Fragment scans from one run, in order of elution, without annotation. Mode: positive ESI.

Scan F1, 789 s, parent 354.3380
m/z,intensité
99.060,37
123.115,42
124.997,39
125.093,42
156.917,31
158.963,35
184.081,75
185.077,44
211.143,37
218.920,42
245.200,45
247.233,42
264.270,35
272.977,35
295.277,30
313.282,35
331.302,34
331.896,30
338.348,48
352.223,49
352.358,119
354.335,999

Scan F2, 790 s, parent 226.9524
m/z,intensité
125.069,353
141.070,999
144.085,764
158.096,705
158.965,793
167.135,690
170.102,808
185.127,940
202.067,544
225.135,544

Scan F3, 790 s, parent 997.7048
m/z,intensité
140.140,83
168.071,92
203.177,82
284.264,85
298.009,85
355.217,82
429.279,83
458.315,101
459.321,117
461.334,174
479.351,82
513.329,83
519.420,85
533.429,92
541.383,88
563.366,83
599.482,89
636.409,92
652.607,83
974.633,91
993.041,104
997.701,999

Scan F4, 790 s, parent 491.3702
m/z,intensité
111.039,55
126.141,70
134.097,62
222.040,56
375.063,58
394.336,54
415.053,77
431.372,57
447.322,104
448.323,88
450.302,60
476.486,56
488.330,883
488.428,145
488.834,999
489.053,55
489.333,314
489.437,72
489.577,56
489.698,54
489.848,133
491.368,597

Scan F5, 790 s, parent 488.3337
m/z,intensité
116.054,25
184.078,24
187.139,23
199.118,28
210.201,23
217.104,22
274.152,21
299.201,22
371.318,21
445.274,21
445.301,43
445.352,26
446.310,36
447.317,44
449.338,38
473.326,21
477.347,25
485.365,35
485.399,28
486.126,45
486.411,30
488.332,999

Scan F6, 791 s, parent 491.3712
m/z,intensité
137.059,63
151.140,58
158.961,53
184.883,68
217.099,56
226.949,83
240.261,67
320.025,67
349.293,52
352.899,54
448.323,59
449.336,105
477.341,77
488.068,71
488.331,646
488.831,999
489.269,60
489.333,494
489.401,89
489.835,69
489.865,73
491.369,700

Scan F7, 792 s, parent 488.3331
m/z,intensité
90.982,61
142.124,75
203.186,80
226.946,89
252.085,67
303.237,74
405.303,62
431.366,75
441.426,80
445.304,98
445.347,118
446.308,100
447.275,67
447.325,209
449.299,75
449.335,69
465.348,62
485.504,82
486.315,65
486.417,117
486.510,79
488.332,999

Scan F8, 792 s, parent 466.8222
m/z,intensité
116.052,78
121.099,75
135.001,86
159.089,77
171.103,89
182.088,85
189.175,70
201.131,90
242.284,101
244.145,81
245.073,75
345.254,75
359.195,133
397.302,73
425.341,101
428.305,73
447.378,92
464.234,130
464.346,166
464.427,94
464.940,100
466.821,999

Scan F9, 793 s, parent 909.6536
m/z,intensité
146.986,58
150.126,59
427.261,65
439.370,57
451.365,57
457.310,60
480.544,62
505.858,72
539.269,58
597.484,63
603.284,99
617.341,65
630.329,57
747.519,70
750.499,63
774.533,85
842.022,58
905.692,62
906.499,68
907.648,64
907.714,82
909.646,999

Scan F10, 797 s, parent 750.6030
m/z,intensité
120.965,30
164.007,43
167.979,46
171.005,34
190.017,38
301.141,121
360.328,52
413.266,999
413.331,32
414.268,229
415.275,55
427.257,26
570.519,66
589.552,25
605.540,35
606.545,57
611.460,27
629.542,24
705.490,34
709.501,24
747.562,61
748.518,212

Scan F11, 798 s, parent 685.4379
m/z,intensité
150.127,56
154.078,19
167.991,18
184.074,54
238.973,22
263.176,22
292.303,18
343.224,18
345.106,19
404.258,18
448.376,21
615.640,19
616.561,28
617.520,24
617.562,47
618.506,19
619.528,45
681.939,18
682.620,21
683.443,44
683.495,35
685.435,999

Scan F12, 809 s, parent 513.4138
m/z,intensité
133.046,51
212.240,46
230.247,49
234.168,53
256.267,72
274.274,47
283.261,67
284.254,47
313.276,53
467.381,46
475.317,247
475.376,56
476.328,84
476.362,56
494.473,46
510.328,64
510.496,67
511.316,57
511.355,53
511.402,108
511.514,48
513.412,999

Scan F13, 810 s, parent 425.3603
m/z,intensité
95.088,35
107.084,36
134.107,43
135.003,39
139.131,44
156.133,44
179.130,37
186.106,39
197.113,40
203.180,39
215.183,48
217.104,41
225.076,46
229.197,50
239.177,43
271.240,49
275.198,41
286.958,52
381.325,39
384.019,36
405.332,41
425.360,999

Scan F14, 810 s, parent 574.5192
m/z,intensité
136.110,134
150.127,220
161.134,173
167.063,130
184.064,125
188.101,147
213.169,155
217.192,127
242.122,138
260.956,177
261.152,158
285.185,119
290.187,134
492.974,127
534.474,199
535.331,168
554.343,119
571.418,125
571.478,203
572.510,492
572.596,145
574.517,999

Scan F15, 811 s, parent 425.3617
m/z,intensité
91.056,54
135.002,49
145.066,46
147.118,45
164.989,45
175.154,64
185.140,57
195.092,50
217.201,49
228.231,44
238.045,49
241.200,47
264.200,49
273.227,56
288.238,54
324.297,52
351.297,57
381.341,46
395.343,46
423.300,62
423.376,78
425.359,999

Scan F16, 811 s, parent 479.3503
m/z,intensité
189.017,39
243.288,51
296.294,42
315.159,39
363.240,41
390.265,40
393.353,40
421.313,56
437.339,66
439.264,55
441.134,61
441.299,134
449.325,44
462.348,44
472.407,42
476.322,106
476.392,51
476.422,54
477.267,44
477.335,571
477.406,65
479.348,999

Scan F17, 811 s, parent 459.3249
m/z,intensité
62.889,65
158.958,76
176.008,75
233.121,63
236.029,66
246.246,63
261.130,87
265.963,62
320.171,65
321.997,59
339.275,61
392.292,65
393.298,69
416.259,63
417.290,65
443.340,131
456.353,78
456.402,65
457.310,183
457.394,109
457.461,79
459.323,999

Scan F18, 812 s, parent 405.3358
m/z,intensité
119.095,132
121.095,87
123.122,92
135.010,78
136.001,88
153.020,88
159.124,122
166.069,135
184.070,95
201.162,112
253.186,82
268.954,92
281.229,88
305.216,93
327.751,92
331.088,92
345.311,173
362.290,103
362.344,93
392.312,82
403.487,80
405.333,999

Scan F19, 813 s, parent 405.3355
m/z,intensité
109.103,808
135.003,616
135.120,390
159.114,376
166.162,335
184.073,595
185.127,411
198.134,397
212.153,411
263.253,390
264.267,554
270.974,999
307.243,397
311.264,356
323.270,383
336.232,588
345.311,349
359.337,424
362.918,411
364.909,369
380.929,363
403.332,328

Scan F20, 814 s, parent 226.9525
m/z,intensité
98.967,759
109.108,620
111.119,595
114.952,595
143.959,506
149.136,747
158.973,569
166.165,999
170.086,556
184.208,772
185.105,747
186.100,885
186.981,569
195.098,607
209.118,506
211.120,582
213.152,531
225.144,709

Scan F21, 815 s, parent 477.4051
m/z,intensité
123.113,27
130.124,28
135.002,23
167.995,24
169.135,26
189.068,28
191.116,23
257.259,23
265.087,26
270.978,32
282.278,43
304.903,22
325.216,24
340.938,27
395.329,23
408.946,23
433.359,23
437.333,31
474.370,31
475.319,85
475.394,57
477.402,999

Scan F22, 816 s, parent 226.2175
m/z,intensité
111.117,116
123.098,70
127.970,116
165.160,100
167.141,118
170.149,60
184.094,56
198.114,60
224.199,122
226.215,999

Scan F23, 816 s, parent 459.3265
m/z,intensité
137.113,73
147.123,98
195.170,105
228.228,82
232.772,96
256.213,101
267.126,115
282.154,101
288.244,108
290.031,91
308.178,105
344.124,105
357.238,119
414.320,84
429.271,101
441.361,156
443.318,91
455.463,82
456.346,82
457.309,248
457.363,89
459.321,999

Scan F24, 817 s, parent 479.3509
m/z,intensité
212.165,45
216.934,45
228.236,82
256.272,45
270.277,48
308.293,45
315.163,44
395.297,53
416.303,57
418.283,63
422.294,48
436.335,78
437.335,48
438.318,46
441.295,999
441.956,53
442.302,116
462.331,63
477.334,593
477.399,283
477.450,52
479.347,592

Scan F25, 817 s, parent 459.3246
m/z,intensité
159.111,64
167.996,78
217.151,88
221.190,73
296.297,60
334.250,60
347.180,61
351.040,58
414.308,60
417.319,68
418.324,78
419.330,56
423.366,62
436.193,64
441.374,62
442.324,108
456.357,56
457.270,68
457.315,65
457.375,58
457.464,65
459.320,999

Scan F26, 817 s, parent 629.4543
m/z,intensité
150.127,644
203.138,165
329.215,142
340.201,204
343.218,232
424.140,135
477.338,144
560.498,329
563.427,131
585.517,148
588.530,155
592.484,155
611.413,191
625.413,223
626.421,311
626.494,198
626.525,243
626.566,185
627.311,195
627.429,999
627.545,232
629.450,902

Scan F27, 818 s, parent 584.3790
m/z,intensité
120.089,55
131.057,65
150.128,198
179.100,59
220.025,57
252.272,60
282.279,141
283.278,96
295.240,55
300.288,83
343.161,60
538.510,75
540.952,57
541.440,57
543.444,100
580.710,67
581.470,90
581.566,148
582.434,87
582.492,65
582.605,105
584.377,999

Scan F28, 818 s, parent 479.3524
m/z,intensité
179.993,42
256.261,103
257.262,45
299.185,48
313.324,44
315.161,51
341.357,46
346.183,46
375.463,39
408.302,46
419.297,46
421.349,42
439.420,48
441.296,999
442.296,62
451.343,44
459.345,44
463.336,58
476.428,44
477.333,445
477.401,77
479.352,448

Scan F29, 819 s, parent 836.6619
m/z,intensité
95.087,64
104.104,69
125.001,93
146.980,105
150.126,273
172.109,74
173.075,291
184.073,338
203.180,67
217.099,135
418.832,64
420.347,84
494.556,88
643.422,67
652.589,65
676.622,72
711.578,69
801.546,69
832.591,95
833.581,64
834.592,104
836.650,999

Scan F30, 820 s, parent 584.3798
m/z,intensité
150.126,275
199.959,73
282.277,103
283.257,98
300.289,100
310.310,81
517.323,73
538.522,100
543.461,83
544.451,87
567.441,106
581.385,65
581.423,109
581.485,86
581.592,96
582.328,70
582.402,85
582.437,100
582.489,172
582.523,71
582.594,151
584.379,999

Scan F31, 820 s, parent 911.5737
m/z,intensité
217.104,156
286.039,97
333.199,154
441.301,162
451.373,117
463.349,111
464.366,105
466.537,147
477.327,168
494.565,846
495.347,120
495.563,300
522.214,96
629.319,96
629.465,139
631.332,125
683.359,124
749.528,110
851.698,188
908.695,140
909.713,124
911.571,999

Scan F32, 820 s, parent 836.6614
m/z,intensité
146.984,119
150.126,92
151.128,63
173.082,100
184.072,234
400.096,64
419.326,102
438.324,58
441.302,79
442.284,69
597.462,66
702.626,82
771.508,79
773.541,77
774.524,72
774.539,62
832.653,61
833.633,57
833.694,57
834.528,64
834.647,70
836.656,999

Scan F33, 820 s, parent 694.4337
m/z,intensité
135.102,71
137.029,66
147.000,73
150.128,154
151.128,98
311.294,105
362.274,72
396.147,84
411.328,77
424.139,999
425.143,455
426.133,122
427.144,100
428.125,63
514.453,67
633.631,64
652.475,64
690.802,122
691.526,128
691.578,102
692.488,78
694.431,625

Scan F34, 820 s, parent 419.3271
m/z,intensité
127.152,160
132.989,136
135.114,134
149.023,758
150.029,126
167.036,174
172.115,118
187.147,124
197.132,115
201.163,105
216.931,124
217.104,130
227.144,103
228.153,103
266.197,154
282.235,124
346.321,152
351.174,109
403.351,124
405.358,126
417.313,251
419.329,999

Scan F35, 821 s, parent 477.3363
m/z,intensité
116.103,85
150.129,93
165.980,100
173.085,99
194.010,78
211.035,160
238.159,102
256.261,104
257.272,96
259.175,102
270.979,162
312.317,81
340.964,84
363.233,90
431.346,90
433.355,79
439.131,113
457.176,87
459.784,91
475.324,331
475.395,181
477.333,999

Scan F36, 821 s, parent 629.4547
m/z,intensité
111.112,101
116.054,111
136.111,175
150.127,454
151.129,211
172.118,182
212.238,122
339.180,103
340.195,156
341.206,208
345.251,114
346.206,146
462.331,121
559.488,142
560.503,121
561.492,127
569.401,100
586.486,153
613.459,206
626.573,209
627.437,558
629.454,999

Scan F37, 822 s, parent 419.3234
m/z,intensité
107.088,96
111.077,104
149.022,999
150.027,108
152.018,120
179.084,88
187.112,121
199.152,106
209.131,125
215.179,104
216.925,143
257.192,90
275.163,125
281.187,108
283.239,108
320.880,106
345.233,90
398.339,114
417.165,106
417.327,106
417.359,170
419.329,694

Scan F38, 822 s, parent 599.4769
m/z,intensité
150.128,100
165.142,93
193.993,86
299.167,98
302.202,112
336.035,91
528.376,105
543.404,119
544.408,107
555.458,91
556.429,102
557.401,101
557.472,102
559.477,113
596.435,127
596.504,119
596.617,205
597.294,126
597.459,753
597.597,131
597.627,105
599.474,999

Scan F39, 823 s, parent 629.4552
m/z,intensité
133.101,112
150.127,853
151.133,241
156.138,391
172.115,196
173.074,209
267.185,112
325.176,211
343.225,133
425.088,155
489.414,112
585.475,139
587.447,122
587.481,127
587.500,114
609.445,123
626.420,122
626.519,122
626.567,174
627.432,872
627.576,196
629.452,999

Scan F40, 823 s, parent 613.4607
m/z,intensité
135.120,100
150.128,204
151.133,96
173.077,129
173.132,89
196.114,96
234.034,97
255.236,96
281.159,88
310.309,172
313.271,92
382.324,114
389.377,89
441.299,176
570.401,92
571.480,128
610.428,146
611.379,268
611.436,595
611.521,175
611.939,240
613.459,999

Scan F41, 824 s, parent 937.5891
m/z,intensité
152.072,108
404.318,102
411.348,100
453.329,100
461.337,100
462.352,110
485.337,113
495.561,154
518.314,110
519.367,105
522.596,168
620.395,103
657.335,149
851.678,132
868.698,108
869.719,117
933.812,135
934.610,119
935.556,102
935.661,110
935.708,163
937.583,999

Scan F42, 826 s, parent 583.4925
m/z,intensité
130.156,48
150.127,266
164.110,53
212.977,64
255.229,56
263.182,51
264.268,53
268.184,49
282.281,53
284.298,51
301.230,53
319.022,51
398.374,52
541.441,160
566.563,50
580.482,82
580.574,56
581.276,51
581.404,129
581.470,110
581.598,120
583.491,999

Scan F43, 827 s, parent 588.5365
m/z,intensité
136.107,211
150.126,999
151.129,114
162.049,106
314.167,116
317.233,107
321.204,101
335.258,109
389.302,104
413.971,107
447.289,116
452.384,104
545.408,116
545.435,114
545.471,121
571.462,142
574.487,122
585.443,454
586.330,107
586.448,374
586.520,619
588.542,679

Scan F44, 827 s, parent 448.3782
m/z,intensité
172.122,212
187.030,212
249.187,175
282.288,126
319.256,152
328.244,119
345.206,86
379.043,162
382.336,152
395.246,122
405.311,284
407.301,192
407.316,182
408.340,179
415.426,139
424.324,152
444.797,89
445.397,136
446.309,228
446.376,321
446.751,89
448.375,999

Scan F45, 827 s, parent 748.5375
m/z,intensité
150.128,492
164.006,405
172.115,355
184.076,290
206.101,355
217.101,358
327.233,255
411.247,240
459.088,233
589.556,249
597.427,218
679.553,535
710.385,249
732.565,355
744.561,233
745.543,389
745.589,999
745.639,249
746.501,411
746.561,470
746.628,479
748.539,986

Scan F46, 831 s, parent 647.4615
m/z,intensité
135.100,143
150.128,619
159.119,90
264.273,93
285.211,128
329.168,85
359.219,300
360.216,161
585.420,99
599.448,87
605.475,144
628.437,89
629.462,113
629.609,119
643.442,150
644.434,236
644.520,100
644.608,220
645.448,637
645.501,387
645.603,284
647.459,999

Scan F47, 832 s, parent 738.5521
m/z,intensité
120.970,30
122.106,22
146.983,30
147.094,23
150.128,299
164.007,44
173.076,72
182.117,25
217.106,40
298.044,22
317.179,26
355.188,22
484.324,34
506.485,26
735.514,74
735.585,36
736.495,50
736.514,46
736.581,50
736.663,47
736.985,45
738.549,999

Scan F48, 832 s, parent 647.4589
m/z,intensité
150.127,981
151.128,186
156.136,199
173.076,295
213.169,125
284.164,125
311.190,178
341.202,135
345.215,127
357.196,158
359.222,160
360.219,162
361.237,164
587.461,192
605.464,131
618.435,125
644.443,197
644.597,260
645.450,884
645.509,287
645.595,364
647.455,999

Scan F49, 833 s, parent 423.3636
m/z,intensité
119.090,177
135.000,174
143.086,217
145.102,234
161.134,163
225.168,148
229.164,160
237.168,185
281.221,171
287.252,205
290.214,154
341.324,166
366.338,171
378.335,160
381.302,157
405.354,545
406.354,180
407.358,188
421.228,320
421.341,328
421.380,157
423.365,999

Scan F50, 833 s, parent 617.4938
m/z,intensité
150.126,617
152.035,165
156.138,157
173.080,165
190.915,137
232.126,163
263.202,145
264.925,150
286.204,141
339.191,190
350.954,168
475.995,174
497.429,139
593.480,141
604.345,148
614.463,393
614.529,139
614.572,152
615.225,148
615.472,999
615.553,179
615.592,324

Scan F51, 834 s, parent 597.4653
m/z,intensité
117.055,146
150.129,881
152.050,151
158.967,151
167.998,153
172.109,158
190.132,146
226.955,166
264.262,158
285.141,166
312.322,233
361.290,146
553.398,198
553.453,166
555.439,176
594.449,153
594.514,201
594.597,294
595.438,502
595.508,281
595.596,281
597.461,999

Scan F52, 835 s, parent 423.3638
m/z,intensité
107.088,129
141.124,145
147.114,133
162.060,135
171.120,143
181.085,122
189.127,151
196.120,145
200.162,135
214.173,135
240.191,122
243.213,135
253.193,120
261.210,122
263.179,118
265.199,124
321.273,143
336.163,135
405.353,500
406.357,137
421.338,168
423.359,999

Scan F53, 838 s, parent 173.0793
m/z,intensité
135.109,35
158.094,185
159.089,50
160.094,74
173.078,999

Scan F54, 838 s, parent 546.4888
m/z,intensité
123.096,103
135.008,125
143.079,101
147.002,87
150.126,221
172.120,98
177.159,97
298.346,97
309.220,87
473.329,97
487.400,101
503.372,100
503.422,115
504.428,139
505.395,154
506.432,106
543.431,117
543.466,326
544.444,268
544.481,178
544.536,159
546.487,999

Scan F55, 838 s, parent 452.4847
m/z,intensité
107.084,79
135.110,85
141.079,102
150.124,83
180.173,96
190.167,70
194.129,70
199.155,76
200.119,86
200.204,79
205.199,83
212.142,85
228.228,94
229.235,108
257.264,80
284.301,70
320.160,94
433.321,74
450.203,74
450.324,134
450.435,93
452.481,999

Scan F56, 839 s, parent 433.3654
m/z,intensité
129.986,106
149.097,93
188.109,84
209.138,119
226.959,93
228.953,108
234.140,108
264.236,74
279.164,115
321.137,84
333.264,97
348.936,97
351.372,89
367.066,78
393.296,100
395.052,100
397.254,136
430.342,89
431.267,113
431.322,99
431.422,97
433.363,999

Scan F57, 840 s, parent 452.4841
m/z,intensité
137.129,162
173.082,171
187.147,180
197.963,147
198.128,174
203.169,144
214.246,168
226.953,144
228.235,136
229.245,144
240.079,153
256.258,159
282.281,153
312.367,144
320.114,165
353.112,168
411.279,136
436.367,136
450.322,162
450.358,195
450.407,147
452.479,999

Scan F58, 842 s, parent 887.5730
m/z,intensité
150.128,93
262.127,57
358.198,49
427.220,51
451.360,56
486.297,51
492.324,52
603.291,50
631.324,131
632.332,58
659.366,71
687.381,77
725.502,73
747.519,60
787.533,49
822.640,59
823.634,100
884.615,52
884.738,67
885.642,51
885.712,64
887.569,999

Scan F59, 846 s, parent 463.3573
m/z,intensité
159.117,109
165.091,134
172.120,142
181.104,109
182.007,107
185.105,104
205.194,152
226.952,142
242.284,390
248.158,119
302.167,180
325.216,112
326.189,112
339.268,109
393.207,117
396.383,145
405.368,112
407.282,140
421.321,101
461.334,839
461.393,137
463.353,999

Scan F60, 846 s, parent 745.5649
m/z,intensité
150.127,341
151.130,79
165.166,46
173.077,77
186.989,49
261.126,51
263.253,44
326.221,49
487.405,47
603.536,47
628.487,47
674.610,99
675.612,118
685.570,71
706.427,92
741.549,54
742.564,59
743.482,64
743.560,165
743.626,77
744.003,57
745.561,999

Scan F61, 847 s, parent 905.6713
m/z,intensité
111.003,91
150.129,92
156.144,100
172.112,91
216.934,216
217.100,223
255.071,92
300.074,97
337.094,88
355.165,94
423.366,137
466.531,97
535.399,100
588.543,135
614.437,94
684.598,95
722.010,94
827.543,91
902.643,106
903.626,94
903.696,196
905.670,999

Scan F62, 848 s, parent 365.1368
m/z,intensité
158.964,127
203.044,92
223.169,107
226.948,190
228.832,54
229.899,50
285.104,117
296.870,88
325.205,65
336.258,82
363.191,79
365.135,999

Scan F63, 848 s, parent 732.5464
m/z,intensité
117.057,138
135.107,154
150.127,999
165.101,142
172.112,458
184.071,329
204.088,392
227.183,142
267.224,145
300.288,149
468.315,138
476.321,194
590.559,276
591.560,162
631.449,151
712.548,182
729.552,169
729.599,296
730.402,138
730.522,156
730.574,254
732.543,781

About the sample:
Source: Streptococcus pneumoniae
Instrument: maXis
Material: biofilm extract
Project: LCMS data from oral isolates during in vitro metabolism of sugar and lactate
